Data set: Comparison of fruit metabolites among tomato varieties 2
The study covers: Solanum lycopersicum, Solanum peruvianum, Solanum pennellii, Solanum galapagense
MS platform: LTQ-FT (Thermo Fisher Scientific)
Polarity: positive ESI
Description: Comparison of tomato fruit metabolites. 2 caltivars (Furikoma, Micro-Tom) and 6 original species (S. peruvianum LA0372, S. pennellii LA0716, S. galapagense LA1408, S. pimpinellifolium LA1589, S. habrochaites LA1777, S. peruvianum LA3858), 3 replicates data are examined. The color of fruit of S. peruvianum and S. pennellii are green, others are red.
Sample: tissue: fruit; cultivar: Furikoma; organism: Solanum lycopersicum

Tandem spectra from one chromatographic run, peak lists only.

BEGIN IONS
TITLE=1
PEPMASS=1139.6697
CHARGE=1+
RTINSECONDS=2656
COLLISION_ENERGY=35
1010.476 3
1053.592 3
1081.553 100
1082.588 3
1111.617 3
1121.550 40
END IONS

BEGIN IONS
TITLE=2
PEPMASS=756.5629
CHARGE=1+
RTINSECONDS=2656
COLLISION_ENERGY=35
262.018 8
394.367 6
451.061 8
478.057 12
478.733 23
496.341 13
500.295 14
502.104 7
559.594 6
585.053 4
606.494 12
615.492 100
616.544 7
627.483 27
628.242 15
660.450 14
675.566 4
683.151 8
695.230 8
710.153 8
724.991 12
738.434 6
END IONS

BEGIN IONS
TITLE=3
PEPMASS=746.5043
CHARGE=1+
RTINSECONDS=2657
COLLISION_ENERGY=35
293.352 5
505.349 2
587.442 4
605.339 100
685.412 6
728.403 23
END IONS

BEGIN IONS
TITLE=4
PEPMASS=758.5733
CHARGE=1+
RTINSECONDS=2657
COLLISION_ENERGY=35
478.557 35
496.452 83
497.264 3
500.286 8
502.462 100
573.634 6
712.326 3
722.981 4
726.503 3
733.342 4
END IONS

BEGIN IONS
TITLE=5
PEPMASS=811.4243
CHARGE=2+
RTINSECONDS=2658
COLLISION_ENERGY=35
456.263 2
666.273 8
666.991 3
680.242 34
680.870 8
681.517 3
722.920 10
728.076 4
736.989 100
788.274 15
789.017 4
793.684 8
794.414 2
802.112 4
995.463 3
1065.476 3
1066.518 6
1164.508 6
1165.554 15
1166.485 5
1222.517 6
END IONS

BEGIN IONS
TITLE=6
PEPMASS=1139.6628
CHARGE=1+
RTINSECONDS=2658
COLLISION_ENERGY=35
1010.618 4
1053.504 3
1081.566 100
1082.635 2
1111.618 3
1121.579 40
END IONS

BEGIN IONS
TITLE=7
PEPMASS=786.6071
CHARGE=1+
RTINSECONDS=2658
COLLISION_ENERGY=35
335.408 9
478.386 52
479.551 18
502.407 100
503.393 11
506.246 13
524.538 21
553.750 53
554.437 15
601.376 37
624.570 10
644.171 12
644.902 18
645.581 26
646.758 7
657.343 8
665.970 7
736.401 9
740.244 14
746.159 12
756.060 8
768.292 25
END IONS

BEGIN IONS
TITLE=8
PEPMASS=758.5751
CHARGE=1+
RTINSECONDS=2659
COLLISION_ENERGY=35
365.318 6
465.779 9
478.509 69
496.425 100
502.460 63
573.106 4
575.434 9
630.303 22
737.155 11
END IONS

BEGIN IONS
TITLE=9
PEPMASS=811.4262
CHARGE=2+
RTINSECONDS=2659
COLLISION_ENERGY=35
308.344 3
666.286 10
666.944 5
680.253 54
680.948 13
722.773 12
723.474 6
728.176 8
736.767 100
737.491 34
788.472 21
789.450 5
793.600 11
794.616 4
995.422 4
1065.410 4
1066.464 8
1164.536 9
1165.531 19
1166.612 6
1221.580 3
1222.574 9
END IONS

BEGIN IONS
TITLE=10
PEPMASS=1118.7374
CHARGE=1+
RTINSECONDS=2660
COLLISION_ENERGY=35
626.276 89
691.256 15
956.241 100
971.416 54
1087.602 44
END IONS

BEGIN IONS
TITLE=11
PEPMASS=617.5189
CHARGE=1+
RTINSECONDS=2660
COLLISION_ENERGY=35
261.295 3
317.373 4
335.247 5
337.323 8
339.363 6
373.411 4
387.434 3
417.460 4
431.308 3
435.357 3
491.367 8
505.493 9
507.418 5
519.435 10
525.522 24
533.360 9
543.536 16
547.328 4
559.558 4
561.565 4
581.440 3
599.499 100
END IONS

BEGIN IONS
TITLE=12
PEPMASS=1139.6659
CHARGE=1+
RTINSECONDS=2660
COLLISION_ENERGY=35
1010.492 4
1053.532 2
1081.561 100
1082.551 3
1111.515 3
1121.590 35
END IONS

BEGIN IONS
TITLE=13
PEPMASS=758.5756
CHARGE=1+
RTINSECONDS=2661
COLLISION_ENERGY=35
478.565 26
496.513 39
502.476 100
504.305 4
573.453 11
575.467 26
741.045 5
END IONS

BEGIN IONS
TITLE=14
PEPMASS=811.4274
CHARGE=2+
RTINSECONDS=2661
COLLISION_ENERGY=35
666.397 16
680.246 51
681.003 15
722.978 16
728.145 7
736.766 100
737.482 32
788.369 15
788.973 8
793.675 9
794.363 4
801.880 4
994.649 3
995.425 3
1065.474 5
1066.472 7
1164.481 8
1165.456 17
1166.449 6
1221.529 4
1222.605 7
1223.607 3
END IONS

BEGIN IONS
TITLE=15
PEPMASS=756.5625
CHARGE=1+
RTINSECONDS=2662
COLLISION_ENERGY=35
336.112 10
476.203 20
478.548 33
496.332 32
500.258 62
501.155 14
502.494 18
518.359 13
519.530 11
599.218 10
601.469 6
615.402 100
616.191 12
628.180 4
643.405 15
658.230 10
695.323 16
702.278 6
710.354 13
713.285 9
720.384 4
738.437 14
END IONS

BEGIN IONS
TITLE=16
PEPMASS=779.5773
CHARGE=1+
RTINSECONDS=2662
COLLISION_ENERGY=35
350.301 13
406.875 11
479.038 15
480.455 7
490.570 100
491.443 29
501.446 12
502.290 15
503.332 7
519.151 21
599.590 6
617.518 44
636.540 9
649.788 12
650.810 10
681.556 6
725.317 11
728.936 8
743.550 13
750.086 8
759.506 8
761.513 29
END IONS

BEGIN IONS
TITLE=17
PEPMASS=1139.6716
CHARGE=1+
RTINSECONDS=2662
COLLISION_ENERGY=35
1010.628 4
1053.626 3
1081.551 100
1082.599 3
1111.619 2
1121.585 37
END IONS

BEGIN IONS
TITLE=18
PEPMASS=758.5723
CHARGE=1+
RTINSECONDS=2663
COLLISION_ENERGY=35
281.004 4
478.384 29
490.975 24
496.344 37
502.383 100
520.447 16
597.622 9
622.122 8
642.160 4
687.263 3
END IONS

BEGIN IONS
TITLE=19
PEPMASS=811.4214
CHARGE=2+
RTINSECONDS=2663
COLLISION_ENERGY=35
666.290 13
680.432 56
681.463 5
722.743 13
723.535 5
727.964 5
728.608 3
736.775 100
737.463 34
788.541 22
793.722 11
794.565 3
802.268 4
995.401 3
1065.510 5
1066.481 6
1164.704 10
1165.610 17
1166.558 5
1221.512 3
1222.516 7
1223.620 3
END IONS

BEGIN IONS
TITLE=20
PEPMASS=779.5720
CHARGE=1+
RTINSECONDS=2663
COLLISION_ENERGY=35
327.242 10
407.107 9
469.202 12
478.314 19
479.565 21
481.299 9
491.381 70
502.929 11
519.281 42
545.079 9
554.817 13
573.583 9
617.618 100
650.569 49
659.535 13
707.679 10
725.493 14
743.472 38
747.591 18
758.222 16
759.382 9
761.302 34
END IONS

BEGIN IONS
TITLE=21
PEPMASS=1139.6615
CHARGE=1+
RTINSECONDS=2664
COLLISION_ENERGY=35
1010.499 4
1053.549 3
1081.510 100
1082.557 3
1111.591 3
1121.544 36
END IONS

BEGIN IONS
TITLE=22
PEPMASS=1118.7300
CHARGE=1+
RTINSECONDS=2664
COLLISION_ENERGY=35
365.562 100
512.388 40
544.375 99
809.702 75
END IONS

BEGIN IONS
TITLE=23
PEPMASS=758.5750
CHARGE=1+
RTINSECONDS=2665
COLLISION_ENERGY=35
478.347 44
496.366 16
502.398 100
573.390 20
575.421 65
578.353 8
599.900 5
731.213 18
735.692 6
END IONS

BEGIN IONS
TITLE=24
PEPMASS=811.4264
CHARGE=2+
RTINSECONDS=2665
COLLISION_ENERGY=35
666.303 10
667.017 3
679.932 12
680.629 37
722.812 12
723.566 2
727.796 4
736.942 100
737.943 4
788.477 18
793.606 6
794.325 3
802.164 2
995.504 3
1065.471 3
1066.504 7
1164.544 8
1165.499 15
1166.506 6
1221.404 3
1222.541 9
1359.570 3
END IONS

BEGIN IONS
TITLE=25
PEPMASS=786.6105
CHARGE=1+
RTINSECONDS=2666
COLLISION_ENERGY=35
351.085 9
362.986 14
478.204 44
487.081 12
501.700 16
502.348 100
503.390 57
506.431 21
530.356 12
553.305 27
554.129 10
554.837 39
576.545 16
601.470 47
645.431 48
657.196 23
658.258 25
715.311 9
754.322 22
768.383 20
769.634 12
770.311 14
END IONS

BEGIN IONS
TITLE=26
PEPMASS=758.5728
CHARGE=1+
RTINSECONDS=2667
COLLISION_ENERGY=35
319.289 14
443.324 21
478.485 62
496.351 60
502.287 100
504.513 13
520.328 39
573.597 9
575.570 13
617.865 10
714.192 42
740.302 9
742.582 23
END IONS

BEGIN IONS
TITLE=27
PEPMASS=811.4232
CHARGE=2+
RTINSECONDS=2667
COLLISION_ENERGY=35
666.236 10
666.975 4
680.229 37
680.953 12
722.806 10
723.450 4
728.054 7
736.949 100
788.365 13
789.167 7
793.616 8
794.496 2
802.245 3
994.538 3
995.567 3
1065.516 3
1066.506 5
1164.581 4
1165.557 12
1166.552 4
1221.611 2
1222.609 6
END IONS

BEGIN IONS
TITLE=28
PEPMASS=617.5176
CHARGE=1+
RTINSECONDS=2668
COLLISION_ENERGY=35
261.242 4
317.340 3
335.325 4
337.356 9
339.412 5
349.288 3
373.338 4
387.451 4
417.410 3
431.377 4
491.403 6
505.490 6
507.409 7
515.394 4
519.448 12
525.510 25
533.376 7
543.543 22
547.290 3
561.558 7
581.293 3
599.535 100
END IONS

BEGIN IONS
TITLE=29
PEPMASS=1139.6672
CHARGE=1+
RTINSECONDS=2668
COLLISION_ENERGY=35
1010.532 4
1053.531 2
1081.557 100
1082.530 3
1111.496 2
1121.602 36
END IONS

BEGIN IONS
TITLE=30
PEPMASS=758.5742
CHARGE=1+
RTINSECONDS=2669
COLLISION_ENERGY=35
338.128 15
478.273 27
496.342 100
502.384 63
504.742 20
520.306 48
573.659 48
574.505 36
617.503 10
660.373 15
END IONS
